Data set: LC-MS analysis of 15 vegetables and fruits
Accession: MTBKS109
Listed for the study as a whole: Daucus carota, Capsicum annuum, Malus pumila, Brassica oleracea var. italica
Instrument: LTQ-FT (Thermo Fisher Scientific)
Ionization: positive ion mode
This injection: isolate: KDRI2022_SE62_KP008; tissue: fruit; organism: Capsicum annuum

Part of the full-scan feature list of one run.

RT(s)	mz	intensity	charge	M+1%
890	150.058	4.2e4	-	-
890	962.251	2.2e4	-	-
894	427.016	8.1e4	-	-
894	342.085	3.6e4	-	-
894	589.072	2.3e4	-	-
894	360.149	2.2e4	-	-
894	287.980	2.1e4	-	-
898	619.042	1.8e5	1	19
903	615.037	3.6e4	-	-
907	423.016	1.6e5	1	16
907	599.056	7.8e4	1	33
907	245.076	5.3e4	-	-
907	308.020	4.4e4	-	-
907	629.009	2.4e4	-	-
907	429.022	2.0e4	-	-
912	409.018	2.1e5	1	14
912	404.034	6.7e4	-	-
912	674.482	3.1e4	-	-
916	437.971	1.6e5	-	-
916	310.113	1.4e5	1	17
916	402.087	4.2e4	-	-
916	372.113	3.9e4	-	-
916	215.016	3.8e4	-	-
916	964.825	3.3e4	-	-
916	847.077	2.5e4	-	-
916	436.984	2.4e4	-	-
916	562.952	2.0e4	-	-
919	385.060	6.1e4	-	-
919	238.092	4.9e4	-	-
919	621.049	4.6e4	-	-
919	823.030	1.9e4	-	-
922	234.060	1.2e5	-	-
922	500.047	6.6e4	-	-
922	613.864	4.1e4	-	-
922	407.047	3.5e4	-	-
922	291.011	3.1e4	-	-
922	500.548	2.0e4	-	-
925	232.988	4.1e4	-	-
925	843.095	3.7e4	-	-
925	175.023	3.2e4	-	-
925	649.968	3.1e4	-	-
925	393.041	2.9e4	-	-
925	962.242	2.8e4	-	-
925	601.049	2.6e4	-	-
925	596.060	1.8e4	-	-
929	147.029	2.1e4	-	-
937	613.690	2.2e4	-	-
954	748.640	2.6e4	-	-
968	305.063	3.0e4	-	-
973	607.081	1.8e4	-	-
982	204.086	3.3e4	-	-
997	298.149	2.1e4	-	-
997	384.185	2.0e4	-	-
1006	361.052	2.4e4	-	-
1016	649.948	1.8e4	-	-
1023	336.128	6.4e4	-	-
1038	395.081	1.7e4	-	-
1042	257.005	7.2e4	1	9
1047	475.047	6.0e4	1	18
1047	236.076	5.9e4	-	-
1047	372.128	5.0e4	1	18
1047	747.086	2.5e4	-	-
1050	264.107	3.5e4	-	-
1063	348.092	2.1e4	-	-
1079	177.039	6.6e4	-	-
1079	306.081	2.0e4	-	-
1086	259.092	2.2e4	-	-
1127	400.123	2.5e4	-	-
1162	480.206	6.9e4	1	24
1175	610.197	1.9e4	-	-
1201	362.143	3.7e4	-	-
1201	419.165	1.8e4	-	-
1212	594.166	4.0e4	-	-
1216	280.139	7.9e4	-	-
1216	163.060	3.8e4	-	-
1220	614.739	5.2e4	-	-
1220	748.639	3.6e4	-	-
1220	420.185	2.9e4	-	-
1220	959.674	1.8e4	-	-
1220	751.762	1.8e4	-	-
1225	385.060	5.8e4	-	-
1225	612.645	4.5e4	-	-
1225	843.096	3.8e4	-	-
1225	674.481	3.5e4	-	-
1225	964.823	3.2e4	-	-
1225	610.566	2.7e4	-	-
1225	613.692	2.7e4	-	-
1229	210.060	2.4e5	-	-
1229	182.081	2.2e5	1	10
1229	438.979	1.9e5	1	17
1229	631.005	1.7e5	-	-
1229	437.971	1.5e5	-	-
1229	409.018	1.4e5	-	-
1229	234.060	1.2e5	-	-
1229	230.990	1.0e5	-	-
1229	238.092	6.5e4	-	-
1229	175.023	4.3e4	-	-
1229	407.043	4.0e4	-	-
1229	621.049	2.9e4	-	-
1229	308.021	2.8e4	-	-
